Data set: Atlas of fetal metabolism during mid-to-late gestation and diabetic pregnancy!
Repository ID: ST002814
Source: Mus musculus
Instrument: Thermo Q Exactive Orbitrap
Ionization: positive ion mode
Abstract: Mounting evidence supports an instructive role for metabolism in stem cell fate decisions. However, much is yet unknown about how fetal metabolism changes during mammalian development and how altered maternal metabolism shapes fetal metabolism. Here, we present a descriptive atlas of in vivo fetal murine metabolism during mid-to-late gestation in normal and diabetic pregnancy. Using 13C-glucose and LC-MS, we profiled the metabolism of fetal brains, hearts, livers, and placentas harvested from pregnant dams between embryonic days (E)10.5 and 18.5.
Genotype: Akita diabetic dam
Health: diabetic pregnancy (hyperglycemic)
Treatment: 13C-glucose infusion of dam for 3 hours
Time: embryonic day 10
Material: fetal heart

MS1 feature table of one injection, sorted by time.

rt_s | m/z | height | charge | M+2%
879 | 314.1782 | 4.8e3 | - | -
882 | 205.0038 | 5.8e3 | - | -
885 | 176.9611 | 7.0e3 | - | -
885 | 118.0819 | 5.1e3 | - | -
885 | 170.1285 | 4.6e3 | - | -
889 | 212.1277 | 7.2e4 | - | -
889 | 203.0061 | 3.8e4 | - | -
889 | 201.9723 | 1.8e4 | - | -
893 | 434.8905 | 3.0e4 | - | -
893 | 212.1737 | 3.0e4 | - | -
893 | 212.1795 | 2.2e4 | 1 | -
893 | 417.8639 | 1.3e4 | - | -
893 | 497.8861 | 1.0e4 | - | -
896 | 212.0633 | 5.7e4 | - | -
896 | 218.9835 | 3.0e4 | - | -
896 | 439.8461 | 9.5e3 | - | -
899 | 223.9537 | 2.1e4 | - | -
899 | 244.0327 | 8.6e3 | - | -
899 | 118.0722 | 7.4e3 | - | -
899 | 272.2575 | 5.5e3 | - | -
899 | 445.1633 | 4.8e3 | - | -
903 | 212.0905 | 1.5e5 | - | -
903 | 180.9036 | 8.7e3 | - | -
906 | 212.1360 | 2.5e4 | - | -
906 | 212.1142 | 1.9e4 | - | -
906 | 262.9061 | 1.3e4 | - | -
906 | 156.9902 | 7.0e3 | - | -
906 | 118.0905 | 5.2e3 | - | -
906 | 116.1070 | 4.6e3 | - | -
910 | 123.0402 | 6.7e4 | - | -
910 | 212.1769 | 4.8e4 | - | -
910 | 183.9744 | 7.9e3 | - | -
910 | 182.1171 | 4.6e3 | - | -
910 | 104.0427 | 4.5e3 | - | -
913 | 275.0901 | 2.0e4 | - | -
913 | 299.9480 | 6.6e3 | - | -
913 | 447.3454 | 4.8e3 | - | -
913 | 112.0506 | 4.8e3 | - | -
913 | 421.3204 | 4.5e3 | - | -
916 | 217.9494 | 2.8e4 | - | -
916 | 239.9315 | 1.8e4 | - | -
916 | 212.0747 | 1.7e4 | - | -
916 | 240.9243 | 1.3e4 | - | -
916 | 197.0083 | 1.1e4 | - | -
916 | 277.9662 | 6.1e3 | - | -
916 | 297.9154 | 5.6e3 | - | -
916 | 277.0940 | 5.3e3 | - | -
916 | 155.0698 | 4.9e3 | - | -
916 | 143.0482 | 4.6e3 | - | -
920 | 213.1316 | 5.3e3 | - | -
920 | 118.1204 | 5.0e3 | - | -
920 | 303.9197 | 4.7e3 | - | -
923 | 212.1387 | 1.5e4 | - | -
923 | 212.0478 | 8.4e3 | - | -
923 | 141.9543 | 5.4e3 | - | -
927 | 145.1080 | 2.8e4 | - | -
927 | 242.9986 | 1.6e4 | - | -
927 | 161.0917 | 5.0e3 | - | -
927 | 124.0037 | 4.6e3 | - | -
930 | 212.0634 | 5.4e4 | - | -
930 | 212.1309 | 5.2e4 | - | -
930 | 141.0506 | 3.0e4 | - | -
930 | 143.0699 | 5.6e3 | - | -
934 | 198.9427 | 6.2e3 | - | -
934 | 280.9829 | 6.2e3 | - | -
937 | 212.0597 | 7.2e4 | - | -
937 | 212.0096 | 3.5e4 | - | -
937 | 120.1018 | 1.2e4 | - | -
937 | 125.0377 | 9.6e3 | - | -
937 | 124.0410 | 9.2e3 | - | -
937 | 204.1592 | 5.8e3 | - | -
937 | 139.0750 | 5.5e3 | - | -
937 | 103.0868 | 5.2e3 | - | -
937 | 388.1950 | 4.9e3 | - | -
937 | 415.2095 | 4.7e3 | - | -
937 | 245.1490 | 4.6e3 | - | -
940 | 164.0665 | 1.2e5 | - | -
940 | 212.1050 | 6.2e4 | - | -
940 | 291.0676 | 1.8e4 | - | -
940 | 221.0165 | 1.2e4 | - | -
940 | 130.0973 | 1.2e4 | - | -
940 | 354.0223 | 7.3e3 | - | -
940 | 134.0808 | 6.7e3 | - | -
944 | 163.0324 | 1.7e4 | - | -
944 | 179.0101 | 7.0e3 | - | -
944 | 346.9806 | 6.6e3 | - | -
947 | 104.0820 | 2.0e4 | - | -
947 | 423.1815 | 6.5e3 | - | -
947 | 216.0474 | 5.2e3 | - | -
947 | 227.1997 | 4.6e3 | - | -
951 | 255.2310 | 4.8e3 | - | -
954 | 445.1634 | 5.8e3 | - | -
961 | 212.1309 | 4.4e4 | - | -
961 | 375.9362 | 5.3e3 | - | -
961 | 205.1178 | 5.3e3 | - | -
965 | 354.0345 | 2.0e4 | - | -
965 | 140.0209 | 6.1e3 | - | -
965 | 198.0164 | 4.6e3 | - | -
965 | 104.0426 | 4.5e3 | - | -
968 | 193.0944 | 3.8e4 | - | -
968 | 199.9895 | 1.2e4 | - | -
968 | 450.0090 | 5.8e3 | - | -
968 | 88.0582 | 5.6e3 | - | -
968 | 143.0482 | 5.3e3 | - | -
968 | 108.0809 | 5.3e3 | - | -
968 | 135.0802 | 4.9e3 | - | -
968 | 174.0757 | 4.5e3 | - | -
971 | 209.0686 | 1.4e4 | - | -
971 | 242.9065 | 5.3e3 | - | -
971 | 300.1936 | 5.2e3 | - | -
971 | 100.0395 | 4.7e3 | - | -
971 | 221.0735 | 4.6e3 | - | -
975 | 212.0129 | 5.3e4 | - | -
975 | 212.1360 | 2.3e4 | - | -
975 | 221.9709 | 6.5e3 | - | -
975 | 340.0279 | 6.5e3 | - | -
975 | 377.9248 | 6.0e3 | - | -
978 | 432.8854 | 4.8e3 | - | -
978 | 376.0037 | 4.7e3 | - | -
978 | 214.1795 | 4.5e3 | - | -
981 | 331.9432 | 6.5e3 | - | -
981 | 102.0131 | 5.8e3 | - | -
981 | 233.9671 | 5.8e3 | - | -
981 | 102.0664 | 4.5e3 | - | -
985 | 212.1270 | 6.9e4 | 1 | -
985 | 351.9360 | 9.0e3 | - | -
985 | 418.8915 | 6.6e3 | - | -
985 | 144.0426 | 5.9e3 | - | -
985 | 259.9621 | 4.7e3 | - | -
985 | 275.9482 | 4.6e3 | - | -
989 | 212.0630 | 5.0e4 | - | -
989 | 212.1153 | 1.6e4 | - | -
989 | 203.9931 | 5.5e3 | - | -
992 | 258.1188 | 6.9e4 | 1 | 8
992 | 250.0501 | 5.1e4 | - | -
992 | 271.0895 | 6.7e3 | - | -
992 | 165.0701 | 6.2e3 | - | -
992 | 200.9676 | 4.6e3 | - | -
995 | 274.0560 | 1.9e4 | - | -
995 | 166.0640 | 1.7e4 | - | -
995 | 274.9928 | 1.3e4 | - | -
995 | 250.9934 | 1.2e4 | - | -
995 | 157.0281 | 1.1e4 | - | -
995 | 420.8806 | 4.9e3 | - | -
999 | 212.0527 | 2.0e4 | - | -
999 | 175.9896 | 9.4e3 | - | -
999 | 261.9451 | 5.3e3 | - | -
999 | 222.1117 | 5.2e3 | - | -
1002 | 212.0105 | 3.6e4 | - | -
1002 | 97.9916 | 2.7e4 | - | -
1002 | 198.0005 | 2.6e4 | - | -
1002 | 274.9430 | 9.4e3 | - | -
1002 | 254.0628 | 6.6e3 | - | -
1005 | 251.9772 | 9.7e3 | - | -
1005 | 304.9357 | 5.8e3 | - | -
1009 | 212.1195 | 1.2e4 | - | -
1009 | 253.9661 | 9.5e3 | - | -
1009 | 245.0192 | 6.9e3 | - | -
1009 | 239.1483 | 6.8e3 | - | -
1009 | 219.9704 | 6.0e3 | - | -
1009 | 281.9444 | 5.6e3 | - | -
1009 | 211.1689 | 4.5e3 | - | -
1012 | 139.0176 | 1.2e5 | - | -
1012 | 195.9823 | 2.4e4 | - | -
1012 | 212.0534 | 1.9e4 | - | -
1012 | 290.0336 | 1.7e4 | - | -
1012 | 260.9968 | 9.2e3 | - | -
1012 | 156.0023 | 6.3e3 | - | -
1012 | 259.9621 | 5.4e3 | - | -
1016 | 212.0636 | 5.2e4 | - | -
1016 | 173.0165 | 1.1e4 | - | -
1016 | 376.8908 | 6.7e3 | - | -
1016 | 300.9223 | 6.0e3 | - | -
1016 | 199.9796 | 5.5e3 | - | -
1016 | 139.0750 | 5.5e3 | - | -
1016 | 216.1589 | 5.2e3 | - | -
1016 | 382.1987 | 5.0e3 | - | -
1016 | 118.0905 | 4.8e3 | - | -
1019 | 119.0395 | 7.1e4 | - | -
1019 | 247.9820 | 1.0e4 | - | -
1019 | 239.9633 | 8.0e3 | - | -
1019 | 180.0024 | 6.7e3 | - | -
1019 | 353.9251 | 5.3e3 | - | -
1019 | 369.9991 | 5.2e3 | - | -
1019 | 116.1070 | 5.0e3 | - | -
1023 | 143.0393 | 1.1e5 | - | -
1023 | 197.0164 | 5.4e4 | - | -
1023 | 212.1760 | 4.9e4 | - | -
1023 | 219.9823 | 3.3e4 | - | -
1023 | 199.9953 | 1.8e4 | - | -
1023 | 212.0778 | 1.6e4 | - | -
1023 | 96.9575 | 1.1e4 | - | -
1023 | 124.0411 | 8.8e3 | - | -
1023 | 145.0185 | 8.6e3 | - | -
1023 | 374.9022 | 8.5e3 | - | -
1023 | 118.1203 | 5.6e3 | - | -
1023 | 251.0537 | 4.6e3 | - | -
1026 | 137.9835 | 4.1e4 | - | -
1026 | 174.0006 | 1.2e4 | - | -
1026 | 129.0657 | 5.7e3 | - | -
